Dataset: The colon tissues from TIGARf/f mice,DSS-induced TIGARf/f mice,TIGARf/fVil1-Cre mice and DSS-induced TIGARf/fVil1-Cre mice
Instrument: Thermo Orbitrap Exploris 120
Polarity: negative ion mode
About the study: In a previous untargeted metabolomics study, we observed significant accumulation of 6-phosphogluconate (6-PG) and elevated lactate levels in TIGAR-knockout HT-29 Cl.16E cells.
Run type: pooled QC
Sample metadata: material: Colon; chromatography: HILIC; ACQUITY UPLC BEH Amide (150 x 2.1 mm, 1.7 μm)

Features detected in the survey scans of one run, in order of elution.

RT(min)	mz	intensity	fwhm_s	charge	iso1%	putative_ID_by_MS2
8.32	85.0043	5.9e5	6	-	-
8.35	78.9590	4.3e5	1	-	-
8.36	133.0143	5.9e5	5	-	-	C4H5O5-
8.36	89.0244	3.3e5	5	-	-
8.38	85.0044	5.0e5	2	-	-
8.39	78.9590	6.5e5	3	-	-
8.40	93.0207	4.7e5	5	-	-
8.43	140.0119	4.8e5	24	-	-
8.43	89.0244	3.2e5	3	-	-
8.44	78.9591	6.9e5	5	-	-
8.45	141.0169	3.1e6	4	-	-
8.50	93.0207	4.6e5	3	-	-
8.51	141.0169	3.1e6	3	-	-
8.51	133.0143	5.1e5	2	-	-	Malic acid, C4H6O5 [M-H]-
8.52	85.0043	6.3e5	5	-	-
8.54	141.0169	3.0e6	2	-	-
8.58	93.0207	4.7e5	9	-	-
8.61	141.0169	3.0e6	6	-	-
8.65	133.0143	5.2e5	11	-	-	Malic acid, C4H6O5 [M-H]-
8.65	78.9590	5.2e5	2	-	-
8.68	85.0044	5.0e5	2	-	-
8.70	141.0169	3.0e6	3	-	-
8.73	78.9591	4.7e5	2	-	-
8.74	141.0169	3.0e6	2	-	-
8.77	93.0207	4.5e5	10	-	-
8.78	78.9590	4.4e5	2	-	-
8.79	85.0043	6.0e5	4	-	-
8.79	89.0244	3.2e5	6	-	-
8.80	133.0143	7.2e5	12	-	-	C4H5O5-
8.80	101.0244	4.1e5	18	-	-	C4H5O3-
8.82	85.0044	5.4e5	2	-	-
8.83	141.0169	2.8e6	4	-	-
8.88	85.0043	6.1e5	4	-	-
8.89	141.0169	2.8e6	2	-	-
8.90	85.0043	5.4e5	2	-	-
8.90	78.9591	4.0e5	1	-	-
8.91	78.9591	4.0e5	2	-	-
8.92	141.0169	2.8e6	4	-	-
8.93	93.0207	4.4e5	3	-	-
8.94	85.0043	5.9e5	3	-	-
8.98	78.9590	3.8e5	3	-	-
8.99	141.0169	2.9e6	1	-	-
9.02	78.9590	3.7e5	2	-	-
9.02	93.0207	3.7e5	2	-	-
9.06	93.0207	4.5e5	2	-	-
9.09	141.0169	2.8e6	8	-	-
9.13	78.9590	3.4e5	4	-	-
9.15	93.0207	4.5e5	3	-	-
9.16	85.0043	5.6e5	4	-	-
9.18	85.0044	4.7e5	2	-	-
9.19	78.9590	3.4e5	2	-	-
9.19	141.0169	2.8e6	4	-	-
9.23	93.0207	4.3e5	3	1	4
9.25	85.0044	4.6e5	2	-	-
9.27	85.0043	6.0e5	4	-	-
9.27	78.9590	3.3e5	7	-	-
9.29	141.0169	2.8e6	3	-	-
9.30	78.9591	3.2e5	1	-	-
9.32	85.0043	6.0e5	3	-	-
9.33	93.0207	4.3e5	2	-	-
9.37	85.0043	5.0e5	2	-	-
9.39	78.9591	3.2e5	2	-	-
9.39	85.0043	5.3e5	2	-	-
9.44	85.0043	5.2e5	2	-	-
9.45	93.0207	4.5e5	5	-	-
9.48	85.0043	5.1e5	1	-	-
9.49	85.0043	5.5e5	2	-	-
9.51	85.0043	5.3e5	2	-	-
9.51	93.0207	4.3e5	5	-	-
9.54	85.0043	5.1e5	3	-	-
9.60	141.0169	2.7e6	4	-	-
9.61	93.0207	4.2e5	4	-	-
9.65	85.0044	4.9e5	2	-	-
9.67	141.0169	2.7e6	2	-	-
9.73	93.0207	4.3e5	3	-	-
9.74	141.0169	2.7e6	4	-	-
9.75	141.0169	2.7e6	1	-	-
9.78	85.0044	4.1e5	2	-	-
9.81	93.0207	4.2e5	3	-	-
9.84	141.0169	2.6e6	3	-	-
9.85	85.0044	4.6e5	1	-	-
9.88	141.0169	2.6e6	2	-	-
9.89	93.0207	4.2e5	2	-	-
9.93	85.0044	5.1e5	2	-	-
9.94	141.0169	2.6e6	4	-	-
9.96	85.0043	5.5e5	2	-	-
10.00	93.0207	4.1e5	3	-	-
10.03	141.0169	2.6e6	7	-	-
10.05	85.0043	5.4e5	6	-	-
10.09	93.0207	4.2e5	5	-	-
10.12	141.0169	2.6e6	3	-	-
10.18	93.0207	4.2e5	3	-	-
10.21	141.0169	2.5e6	1	-	-
10.24	141.0169	2.5e6	3	-	-
10.28	93.0207	4.2e5	4	-	-
10.31	141.0169	2.5e6	3	-	-
10.33	141.0169	2.5e6	3	-	-
10.35	85.0043	4.8e5	3	-	-
10.36	93.0207	3.8e5	3	-	-
10.41	141.0169	2.5e6	4	-	-
10.44	85.0043	4.7e5	3	-	-
10.48	93.0207	4.2e5	3	-	-
10.51	141.0169	2.5e6	2	-	-
10.58	93.0207	4.1e5	8	-	-
10.59	141.0169	2.5e6	8	-	-
10.62	85.0043	4.9e5	9	-	-
10.66	93.0207	4.1e5	3	-	-
10.73	85.0043	4.9e5	3	-	-
10.74	141.0169	2.4e6	2	-	-
10.74	93.0207	4.1e5	2	-	-
10.83	141.0169	2.4e6	2	-	-
10.83	93.0207	3.8e5	3	-	-
10.84	85.0043	4.1e5	4	-	-
10.85	93.0207	4.0e5	2	-	-
10.88	141.0169	2.4e6	2	-	-
10.91	141.0169	2.4e6	2	-	-
10.92	85.0043	3.9e5	2	-	-
10.93	93.0207	3.9e5	4	-	-
10.95	93.0207	4.0e5	4	-	-
10.97	141.0169	2.4e6	1	-	-
11.01	141.0169	2.4e6	4	-	-
11.05	93.0207	4.1e5	4	-	-
11.07	85.0043	4.4e5	1	-	-
11.11	85.0043	4.5e5	4	-	-
11.14	93.0207	4.0e5	15	-	-
11.19	141.0169	2.4e6	7	-	-
11.25	96.9696	4.0e5	169	-	-
11.25	85.0043	3.9e5	3	-	-
11.29	85.0043	4.2e5	3	-	-
11.29	89.0244	3.1e5	10	-	-
11.29	141.0169	2.4e6	8	-	-
11.30	146.9659	4.1e6	197	-	-
11.35	85.0043	4.5e5	4	-	-
11.43	93.0207	3.8e5	3	-	-
11.48	116.9286	3.5e5	14	-	-
11.52	93.0207	3.9e5	6	-	-
11.54	141.0169	2.3e6	6	-	-
11.54	85.0043	4.0e5	3	-	-
11.55	141.0169	2.3e6	1	-	-
11.58	93.0207	3.5e5	2	-	-
11.61	85.0043	3.6e5	5	-	-
11.62	93.0207	4.0e5	6	-	-
11.71	93.0207	4.2e5	4	-	-
11.72	85.0043	3.9e5	5	-	-
11.78	85.0043	4.2e5	6	-	-
11.79	93.0207	4.4e5	3	1	4
11.85	93.0207	3.9e5	1	-	-
11.86	85.0043	4.5e5	4	-	-
11.88	93.0207	4.7e5	3	-	-
11.90	116.9286	3.2e5	6	-	-
11.93	85.0043	5.9e5	8	-	-
11.95	93.0207	4.2e5	1	-	-
12.08	93.0207	4.8e5	8	-	-
12.09	116.9286	3.8e5	10	-	-
12.11	93.0207	4.6e5	3	-	-
12.13	94.9806	4.9e5	18	-	-
12.13	116.9286	4.0e5	3	-	-
12.14	85.0044	3.9e5	3	-	-
12.18	93.0207	5.0e5	3	-	-
12.20	116.9286	4.4e5	6	-	-
12.23	85.0043	6.5e5	6	-	-
12.25	141.0170	1.0e6	6	-	-
12.27	93.0207	5.0e5	6	-	-
12.32	85.0043	5.1e5	4	-	-
12.35	94.9806	5.6e5	15	-	-
12.36	116.9286	5.3e5	8	-	-
12.36	143.1078	3.7e5	8	-	-
12.40	73.0295	3.2e5	2	-	-
12.41	116.9286	8.4e5	2	-	-
12.41	73.0295	3.3e5	1	-	-
12.45	116.9286	1.6e6	3	-	-
12.45	141.0169	9.8e5	3	-	-
12.46	93.0207	4.7e5	4	-	-
12.48	85.0043	6.9e5	11	-	-
12.49	93.0207	5.0e5	3	-	-
12.51	116.9286	2.8e6	4	-	-
12.51	141.0170	1.4e6	4	-	-
12.53	94.9806	1.9e6	11	1	0
12.53	76.9701	6.1e5	2	-	-
12.54	76.9700	6.2e5	8	-	-
12.54	73.0295	4.5e5	2	-	-
12.56	119.0170	1.5e6	47	-	-
12.57	76.9700	6.2e5	5	-	-
12.57	93.0207	5.5e5	4	-	-
12.60	116.9286	3.5e6	5	1	0
12.60	141.0169	1.6e6	5	-	-
12.62	93.0207	5.3e5	2	-	-
12.66	85.0043	1.1e6	7	-	-
12.66	93.0207	5.6e5	2	-	-
12.71	116.9286	3.8e6	7	-	-
12.71	141.0169	1.8e6	5	-	-
12.71	143.1078	8.4e5	18	-	-
12.72	73.0296	8.7e5	2	-	-
12.72	85.0043	6.2e5	3	-	-
12.73	116.9286	3.7e6	3	-	-
12.75	141.0169	1.8e6	3	-	-
12.75	73.0295	1.0e6	3	-	-
12.75	93.0207	5.6e5	5	-	-
12.79	73.0295	1.2e6	1	-	-
12.81	85.0044	8.3e5	2	-	-
12.83	85.0043	8.3e5	4	-	-
12.84	116.9286	3.9e6	6	1	0
12.85	141.0170	2.0e6	6	-	-
12.85	73.0295	1.7e6	3	-	-
12.86	93.0207	5.5e5	5	-	-
12.86	76.9700	4.1e5	9	-	-
12.88	143.1078	9.4e5	11	-	-
12.88	94.9806	1.2e6	2	-	-
12.89	116.9286	3.9e6	2	-	-
12.89	73.0295	1.9e6	2	-	-
12.91	94.9806	1.2e6	10	-	-
12.93	73.0295	2.0e6	2	-	-
12.95	73.0295	2.2e6	5	1	4
12.95	93.0207	5.7e5	3	-	-
12.96	143.1078	9.4e5	13	-	-
12.98	73.0295	2.4e6	5	-	-
13.00	76.9700	3.5e5	4	-	-
13.03	85.0044	8.3e5	4	-	-
13.04	93.0207	6.0e5	5	1	3
13.05	141.0169	2.2e6	12	-	-
13.05	73.0295	2.7e6	5	-	-
13.06	116.9286	4.0e6	10	-	-
13.07	73.0295	2.6e6	2	1	4
13.08	85.0043	1.2e6	3	-	-
13.10	73.0295	2.5e6	2	-	-
13.13	85.0043	1.1e6	2	-	-
13.14	73.0295	2.7e6	6	1	0
13.14	141.0169	2.2e6	5	-	-
13.14	93.0207	6.0e5	4	-	-
13.16	116.9286	4.1e6	3	-	-
13.17	73.0295	2.7e6	1	-	-
13.17	141.0169	2.3e6	3	-	-
13.19	116.9286	4.1e6	2	-	-
13.19	73.0295	2.6e6	2	1	0
13.19	93.0207	5.9e5	2	-	-
13.24	116.9286	5.4e6	6	-	-
13.24	93.0207	6.1e5	3	-	-
13.25	141.0169	3.8e6	3	-	-
13.27	141.0169	3.9e6	2	-	-
13.30	85.0043	1.2e6	10	-	-
13.31	141.0169	3.7e6	5	-	-
13.31	93.0207	6.0e5	5	-	-
13.33	73.0295	5.5e5	3	-	-
13.35	85.0044	9.2e5	1	-	-
13.36	143.1077	4.2e5	6	-	-
13.40	93.0207	6.0e5	4	-	-
13.42	85.0043	1.1e6	5	-	-
13.46	143.1078	4.0e5	7	-	-
13.51	93.0207	6.1e5	6	-	-
13.58	141.0169	3.5e6	6	-	-
13.58	85.0044	1.1e6	3	-	-
13.58	93.0207	5.9e5	3	-	-
13.58	143.1078	3.9e5	8	-	-
13.63	85.0043	1.3e6	5	1	2
13.69	141.0169	3.5e6	2	-	-
13.70	93.0207	6.1e5	6	-	-
13.71	143.1078	3.8e5	4	-	-
13.72	85.0044	9.3e5	2	-	-
13.73	116.9286	4.8e6	4	-	-
13.73	85.0043	1.2e6	2	-	-
13.78	93.0207	6.3e5	3	-	-
13.79	143.1078	3.9e5	2	-	-
13.80	116.9286	4.7e6	2	-	-
13.80	141.0169	3.5e6	3	-	-
13.82	141.0169	3.5e6	4	-	-
13.82	93.0207	6.1e5	4	-	-
13.83	73.0295	3.7e5	4	-	-
13.90	85.0043	1.0e6	5	-	-
13.92	141.0169	3.6e6	3	-	-
13.93	116.9286	4.9e6	10	-	-
13.93	73.0295	3.8e5	3	-	-
13.93	143.1078	3.8e5	9	-	-
13.94	141.0169	3.5e6	3	-	-
13.97	93.0207	6.2e5	3	-	-
13.98	85.0043	1.2e6	5	-	-
14.01	93.0207	6.2e5	2	-	-
14.01	116.9286	4.9e6	3	-	-
14.01	73.0295	3.5e5	3	-	-
14.06	143.1078	3.9e5	6	-	-
14.06	73.0295	3.6e5	12	-	-
14.09	85.0043	1.2e6	5	-	-
14.11	116.9286	5.0e6	6	-	-
14.11	141.0169	3.5e6	6	-	-
14.12	73.0296	3.6e5	4	-	-
14.14	93.0207	6.3e5	8	-	-
14.17	85.0043	1.2e6	8	-	-
14.21	93.0207	6.4e5	4	-	-
14.21	143.1078	3.8e5	9	-	-
14.22	116.9286	5.0e6	6	1	0
14.24	85.0043	1.2e6	8	-	-
14.25	116.9286	5.0e6	3	-	-
14.25	141.0169	3.4e6	3	-	-
14.25	93.0207	6.3e5	2	-	-
14.29	73.0295	3.6e5	4	-	-
14.29	116.9285	5.0e6	2	-	-
14.30	93.0207	6.4e5	4	-	-
14.33	143.1078	3.7e5	3	-	-
14.38	116.9286	5.0e6	6	1	0
14.38	73.0295	3.5e5	2	-	-
14.38	93.0207	6.4e5	7	-	-
14.38	143.1078	3.8e5	3	-	-
14.39	85.0043	1.1e6	10	-	-
14.41	141.0169	3.4e6	9	-	-
14.46	143.1078	3.9e5	6	-	-
14.48	93.0207	6.5e5	2	-	-
14.53	73.0295	3.5e5	4	-	-
14.57	93.0207	6.5e5	6	-	-
14.58	116.9286	5.2e6	9	-	-
14.58	141.0169	3.5e6	6	-	-
14.59	85.0043	1.4e6	4	-	-
14.64	93.0207	6.4e5	3	-	-
14.65	141.0169	3.4e6	3	-	-
14.65	85.0043	1.0e6	7	-	-
14.65	143.1078	3.8e5	9	-	-
14.68	141.0169	3.5e6	6	-	-
14.69	143.1078	3.9e5	6	-	-
14.75	93.0207	6.5e5	3	-	-
14.76	85.0043	9.1e5	1	-	-
14.77	73.0296	3.3e5	3	-	-
14.80	116.9286	5.2e6	18	-	-
14.82	93.0207	6.6e5	4	-	-
14.85	85.0043	1.2e6	6	-	-
14.88	141.0169	3.5e6	4	-	-
14.95	141.0169	3.5e6	3	-	-
14.95	73.0295	3.5e5	6	-	-
14.96	73.0295	3.4e5	2	-	-
